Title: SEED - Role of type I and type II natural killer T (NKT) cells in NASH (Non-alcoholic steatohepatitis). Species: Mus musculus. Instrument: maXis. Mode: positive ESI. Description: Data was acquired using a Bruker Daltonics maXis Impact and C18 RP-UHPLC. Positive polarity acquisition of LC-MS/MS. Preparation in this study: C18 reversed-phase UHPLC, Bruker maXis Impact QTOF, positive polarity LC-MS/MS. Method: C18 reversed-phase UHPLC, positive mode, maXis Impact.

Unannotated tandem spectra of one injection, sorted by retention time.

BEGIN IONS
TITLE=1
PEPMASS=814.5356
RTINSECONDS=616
87.0454 19
200.1221 4
203.1299 7
226.9488 3
229.1404 4
261.1688 3
791.5300 4
812.0621 3
812.5579 3
814.5381 100
END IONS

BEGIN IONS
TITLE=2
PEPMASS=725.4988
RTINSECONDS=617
87.0428 9
371.2415 8
389.2515 10
409.2671 8
438.2918 11
467.3122 8
496.3250 7
621.4180 7
679.4596 10
725.4982 100
END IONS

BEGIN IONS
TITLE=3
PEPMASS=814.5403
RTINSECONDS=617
87.0460 17
200.1183 5
229.1436 4
812.0553 5
814.5388 100
END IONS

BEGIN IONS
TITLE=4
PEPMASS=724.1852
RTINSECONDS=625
87.0446 59
117.0908 45
157.1245 54
175.1313 53
186.1256 57
380.2457 63
438.2898 58
447.2944 100
496.3267 77
679.4615 55
END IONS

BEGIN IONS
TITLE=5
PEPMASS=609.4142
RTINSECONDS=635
505.3320 5
609.4148 100
END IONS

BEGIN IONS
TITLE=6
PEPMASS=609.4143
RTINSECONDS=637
175.1344 4
282.2755 4
310.3092 3
313.1983 3
389.2517 5
390.2546 4
447.2994 4
467.3121 5
563.3771 4
609.4154 100
END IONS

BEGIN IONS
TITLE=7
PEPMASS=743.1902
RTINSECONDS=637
87.0465 78
117.0916 79
186.1230 67
233.1756 52
409.2662 100
438.2858 50
447.2954 68
467.3116 86
525.3474 56
563.3727 61
END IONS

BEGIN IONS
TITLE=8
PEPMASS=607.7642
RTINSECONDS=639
157.1029 36
175.1365 42
226.9540 43
331.2122 73
389.2559 42
447.2943 67
505.3405 100
605.3985 93
END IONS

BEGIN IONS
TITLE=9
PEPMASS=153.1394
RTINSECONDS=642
96.0817 4
98.0847 5
111.0937 6
125.1083 11
153.1385 100
END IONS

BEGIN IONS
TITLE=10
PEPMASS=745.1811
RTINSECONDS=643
87.0457 6
409.2657 6
438.2860 10
447.2966 9
467.3084 7
496.3340 8
505.3377 6
621.4207 6
737.5037 5
745.1790 100
END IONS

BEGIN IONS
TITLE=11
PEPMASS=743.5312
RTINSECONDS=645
87.0457 64
117.0902 64
233.1743 65
380.2445 65
438.2884 97
447.2893 78
467.3134 88
505.3343 67
679.4633 100
737.5032 78
END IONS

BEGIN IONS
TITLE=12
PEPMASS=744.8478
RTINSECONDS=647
186.1239 9
351.2267 9
409.2658 10
438.2877 13
467.3152 9
525.3604 9
563.3751 8
679.4706 8
737.5007 11
744.8441 100
END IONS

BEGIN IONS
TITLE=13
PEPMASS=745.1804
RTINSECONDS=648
117.0923 6
409.2694 6
438.2878 9
447.2937 7
467.3074 7
496.3299 7
505.3359 5
679.4626 8
737.5132 7
745.1816 100
END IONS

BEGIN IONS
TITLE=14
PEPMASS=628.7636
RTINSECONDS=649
90.9778 8
158.9631 12
226.9506 4
355.0666 5
389.2463 5
447.2896 6
505.3354 4
563.3856 4
621.4025 5
628.7625 100
END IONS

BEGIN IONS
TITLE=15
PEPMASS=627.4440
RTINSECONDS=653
158.9633 64
216.9216 77
226.9511 100
380.2476 42
389.2463 46
447.2971 93
467.3092 48
505.3324 43
563.3750 60
624.0377 47
END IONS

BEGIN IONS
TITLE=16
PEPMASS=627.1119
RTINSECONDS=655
158.9647 60
175.1362 44
216.9222 66
226.9502 100
355.0698 38
438.7961 41
447.2914 90
563.3729 40
621.4139 68
624.0336 64
END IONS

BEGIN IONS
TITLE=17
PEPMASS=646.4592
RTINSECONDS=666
158.9629 82
175.1321 52
186.1239 60
226.9496 100
389.2527 58
447.2917 92
467.3112 58
505.3333 64
563.3779 66
621.4221 77
END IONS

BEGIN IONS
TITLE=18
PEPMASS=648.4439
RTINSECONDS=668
117.0905 5
157.1002 4
226.9512 4
380.2446 4
389.2510 6
447.2948 6
505.3363 5
563.3766 4
646.4352 4
648.4452 100
END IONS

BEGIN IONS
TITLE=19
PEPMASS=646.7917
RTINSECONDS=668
157.1028 54
389.2511 100
409.2636 53
438.2884 68
447.2930 87
467.3094 58
496.3333 53
525.3445 55
563.3795 54
621.4107 85
END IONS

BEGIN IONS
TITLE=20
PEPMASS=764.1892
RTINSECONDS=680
157.1186 7
158.9650 10
216.9256 11
226.9521 31
409.2706 13
438.2856 10
438.7918 9
467.3082 13
621.4210 9
764.1902 100
END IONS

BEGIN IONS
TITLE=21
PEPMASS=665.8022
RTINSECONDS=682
90.9784 18
99.0815 14
117.0889 19
158.9634 30
175.1310 13
226.9513 100
447.2926 18
505.3328 24
662.9371 12
663.4413 27
END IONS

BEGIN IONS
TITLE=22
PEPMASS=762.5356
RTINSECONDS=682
158.9650 29
216.9229 24
226.9523 100
233.1742 23
438.7927 32
447.2922 18
467.3177 47
554.3746 28
621.4230 18
679.4635 38
END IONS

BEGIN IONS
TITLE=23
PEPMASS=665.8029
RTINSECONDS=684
90.9785 19
158.9622 38
226.9521 100
389.2511 14
447.2956 18
467.3200 18
496.3365 16
505.3365 15
621.4191 21
663.4254 22
END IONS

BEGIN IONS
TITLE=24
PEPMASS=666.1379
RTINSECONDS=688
117.0902 27
158.9645 31
175.1333 27
226.9512 100
389.2478 45
409.2675 29
438.2887 37
447.2935 34
467.3136 27
621.4203 30
END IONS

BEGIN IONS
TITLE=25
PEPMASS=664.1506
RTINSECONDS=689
117.0904 57
158.9637 66
226.9498 89
380.2485 54
389.2547 64
409.2680 52
438.2914 66
447.2944 100
505.3354 69
563.3782 71
END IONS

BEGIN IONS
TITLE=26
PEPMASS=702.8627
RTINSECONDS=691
90.9755 10
158.9626 21
162.9989 9
226.9513 100
227.9557 5
294.9401 10
299.0664 6
362.9246 21
430.9189 6
699.4603 7
END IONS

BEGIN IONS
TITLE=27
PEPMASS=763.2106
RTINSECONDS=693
101.0719 50
158.9638 32
216.9235 45
226.9510 100
409.2659 31
447.2944 39
467.3110 51
505.3248 31
525.3516 40
554.3723 35
END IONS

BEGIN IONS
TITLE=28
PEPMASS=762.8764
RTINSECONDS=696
101.0710 23
175.1312 29
216.9250 42
226.9495 100
352.8992 33
389.2513 21
496.3303 46
525.3575 41
583.3877 22
737.4904 27
END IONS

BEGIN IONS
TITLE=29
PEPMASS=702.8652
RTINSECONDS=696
87.0449 4
90.9789 12
158.9644 31
223.0649 5
226.9512 100
294.9425 5
298.9796 5
299.0648 7
362.9272 15
END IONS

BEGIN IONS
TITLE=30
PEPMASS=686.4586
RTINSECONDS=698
87.0453 13
90.9803 7
158.9647 10
203.1288 11
226.9516 12
667.4519 16
667.7886 18
668.1183 11
668.4397 8
686.4490 100
END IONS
